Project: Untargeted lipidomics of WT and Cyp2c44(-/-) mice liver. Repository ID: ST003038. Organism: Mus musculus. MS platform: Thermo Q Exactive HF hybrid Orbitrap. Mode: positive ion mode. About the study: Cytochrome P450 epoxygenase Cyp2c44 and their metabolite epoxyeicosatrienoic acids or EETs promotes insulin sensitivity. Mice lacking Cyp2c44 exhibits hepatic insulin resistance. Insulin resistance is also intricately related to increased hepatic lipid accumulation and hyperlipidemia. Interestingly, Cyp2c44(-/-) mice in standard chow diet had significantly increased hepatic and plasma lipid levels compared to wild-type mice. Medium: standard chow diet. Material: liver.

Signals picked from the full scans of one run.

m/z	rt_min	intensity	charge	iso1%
659.416	7.09	1.7e6	-	-
627.426	7.09	1.6e6	-	-
521.456	7.09	1.6e6	-	-
463.380	7.09	1.6e6	-	-
496.339	7.09	1.4e6	-	-
384.395	7.09	1.4e6	-	-
818.496	7.09	1.4e6	-	-
756.481	7.09	1.3e6	-	-
770.498	7.09	1.3e6	-	-
605.478	7.09	1.3e6	-	-
611.429	7.09	1.3e6	-	-
457.352	7.09	1.1e6	-	-
639.503	7.09	1.1e6	-	-
559.398	7.09	1.1e6	-	-
612.451	7.09	1.1e6	-	-
607.476	7.09	1.0e6	-	-
533.379	7.09	1.0e6	-	-
758.573	7.09	9.8e5	-	-
437.399	7.09	9.3e5	-	-
441.209	7.09	9.0e5	-	-
413.326	7.10	9.1e6	1	20
820.548	7.10	8.4e6	1	45
822.565	7.10	7.1e6	1	46
605.396	7.10	7.0e6	-	-
878.542	7.10	6.7e6	1	47
479.334	7.10	4.1e6	1	27
472.363	7.10	3.9e6	1	27
453.318	7.10	3.8e6	1	27
573.451	7.10	3.8e6	1	37
866.591	7.10	3.1e6	1	45
451.282	7.10	3.1e6	-	-
566.514	7.10	2.6e6	-	-
896.566	7.10	2.4e6	1	49
645.471	7.10	2.1e6	-	-
461.324	7.10	2.0e6	-	-
645.436	7.10	1.7e6	-	-
395.277	7.10	1.7e6	-	-
300.290	7.10	1.6e6	-	-
776.544	7.10	1.5e6	-	-
477.318	7.10	1.5e6	-	-
643.458	7.10	1.5e6	-	-
626.537	7.10	1.4e6	-	-
567.386	7.10	1.4e6	-	-
398.326	7.10	1.3e6	-	-
437.325	7.10	1.3e6	-	-
830.518	7.10	1.2e6	-	-
509.456	7.10	1.2e6	-	-
594.436	7.10	1.2e6	-	-
738.472	7.10	1.2e6	-	-
652.443	7.10	1.2e6	-	-
654.567	7.10	1.2e6	-	-
641.404	7.10	1.2e6	-	-
407.388	7.10	1.2e6	-	-
385.183	7.10	1.1e6	-	-
696.579	7.10	9.0e5	-	-
445.271	7.12	6.9e6	1	31
480.314	7.12	4.4e6	-	-
640.515	7.12	2.9e6	1	35
400.342	7.12	2.7e6	-	-
826.559	7.12	2.2e6	1	53
670.453	7.12	1.6e6	1	45
353.157	7.12	1.6e6	-	-
562.432	7.12	1.5e6	-	-
341.157	7.12	1.5e6	-	-
642.459	7.12	1.5e6	-	-
670.562	7.12	1.4e6	-	-
397.183	7.12	1.4e6	-	-
486.379	7.12	1.4e6	-	-
339.141	7.12	1.4e6	-	-
640.551	7.12	1.3e6	-	-
295.115	7.12	1.2e6	-	-
584.452	7.12	1.2e6	-	-
448.363	7.12	1.2e6	-	-
576.426	7.12	1.1e6	-	-
412.342	7.12	1.1e6	-	-
812.582	7.12	1.0e6	-	-
369.152	7.12	1.0e6	-	-
411.199	7.12	1.0e6	-	-
428.409	7.12	1.0e6	-	-
712.609	7.12	1.0e6	-	-
452.249	7.12	9.9e5	-	-
619.458	7.12	9.7e5	-	-
516.389	7.12	9.6e5	-	-
656.546	7.12	9.4e5	-	-
488.394	7.12	9.1e5	-	-
539.446	7.13	4.9e6	-	-
462.379	7.13	4.8e6	-	-
392.228	7.13	2.7e6	-	-
456.440	7.13	2.7e6	-	-
555.441	7.13	2.3e6	-	-
279.159	7.13	2.2e6	-	-
614.536	7.13	2.0e6	-	-
348.202	7.13	2.0e6	-	-
770.535	7.13	1.9e6	1	50
427.341	7.13	1.9e6	-	-
672.468	7.13	1.8e6	1	40
299.201	7.13	1.7e6	-	-
604.433	7.13	1.6e6	-	-
605.440	7.13	1.5e6	-	-
460.363	7.13	1.4e6	-	-
408.222	7.13	1.4e6	-	-
406.243	7.13	1.3e6	-	-
766.503	7.13	1.2e6	-	-
468.338	7.13	1.1e6	-	-
390.212	7.13	9.9e5	-	-
432.259	7.13	9.9e5	-	-
434.238	7.13	9.8e5	-	-
364.196	7.13	9.8e5	-	-
652.552	7.13	9.2e5	-	-
596.525	7.14	3.0e6	1	40
290.160	7.14	2.5e6	-	-
453.376	7.14	1.3e6	-	-
317.211	7.14	9.1e5	-	-
450.357	7.15	3.1e6	-	-
439.342	7.15	2.2e6	-	-
267.159	7.15	1.0e6	-	-
454.352	7.15	9.7e5	-	-
474.342	7.17	3.9e6	-	-
882.530	7.17	1.1e6	-	-
968.570	7.17	9.2e5	-	-
596.452	7.19	2.0e6	1	42
384.395	7.19	1.6e6	-	-
398.341	7.19	1.6e6	-	-
480.404	7.19	1.6e6	-	-
794.535	7.19	1.3e6	1	57
648.485	7.19	9.4e5	-	-
367.336	7.20	5.9e6	1	28
756.519	7.20	4.4e6	1	41
371.316	7.20	3.8e6	-	-
388.342	7.20	3.1e6	-	-
686.485	7.20	2.4e6	1	42
561.451	7.20	1.8e6	-	-
810.493	7.20	1.5e6	-	-
580.458	7.20	1.0e6	-	-
758.534	7.21	9.6e6	1	43
781.578	7.21	4.0e6	1	62
942.644	7.21	3.0e6	1	64
526.482	7.21	2.8e6	1	37
702.215	7.21	2.5e6	1	69
608.488	7.21	2.1e6	1	36
570.510	7.21	2.1e6	1	40
804.576	7.21	2.1e6	1	46
670.490	7.21	2.0e6	1	44
802.560	7.21	1.6e6	1	54
740.607	7.21	1.1e6	-	-
580.495	7.21	1.1e6	-	-
376.342	7.23	5.1e6	-	-
401.341	7.23	5.1e6	1	29
626.464	7.23	4.8e6	1	52
480.278	7.23	4.7e6	1	28
498.288	7.23	4.6e6	1	31
738.535	7.23	4.2e6	-	-
359.316	7.23	3.3e6	-	-
666.532	7.23	2.3e6	-	-
455.373	7.23	2.3e6	-	-
800.579	7.23	2.1e6	1	34
545.454	7.23	1.8e6	1	35
523.471	7.23	1.7e6	-	-
814.523	7.23	1.5e6	1	47
563.468	7.23	1.2e6	-	-
740.528	7.23	1.1e6	-	-
682.527	7.23	9.7e5	-	-
510.325	7.23	9.5e5	-	-
858.530	7.24	7.6e6	1	54
622.505	7.24	4.4e6	-	-
479.373	7.24	3.1e6	-	-
564.463	7.26	4.1e6	1	32
547.435	7.26	3.0e6	-	-
398.326	7.26	2.3e6	-	-
392.373	7.26	2.2e6	1	36
627.424	7.26	1.7e6	1	36
423.347	7.26	1.4e6	-	-
592.494	7.26	1.3e6	-	-
415.355	7.27	9.0e6	1	24
380.329	7.27	7.1e6	1	22
431.313	7.27	6.2e6	1	31
424.342	7.27	5.0e6	-	-
477.466	7.27	4.7e6	1	30
378.212	7.27	4.6e6	1	17
334.186	7.27	4.0e6	1	17
495.477	7.27	3.8e6	-	-
362.217	7.27	3.7e6	1	20
318.191	7.27	3.5e6	1	16
432.383	7.27	3.1e6	-	-
610.542	7.27	2.9e6	1	40
440.373	7.27	2.8e6	-	-
409.331	7.27	2.5e6	-	-
376.233	7.27	2.4e6	-	-
336.202	7.27	2.4e6	-	-
468.368	7.27	2.0e6	-	-
380.228	7.27	1.9e6	-	-
274.165	7.27	1.8e6	-	-
582.509	7.27	1.7e6	1	34
322.186	7.27	1.6e6	-	-
578.478	7.27	1.6e6	-	-
420.259	7.27	1.4e6	-	-
496.473	7.27	1.4e6	-	-
332.207	7.27	1.3e6	-	-
418.243	7.27	1.3e6	-	-
374.217	7.27	1.3e6	-	-
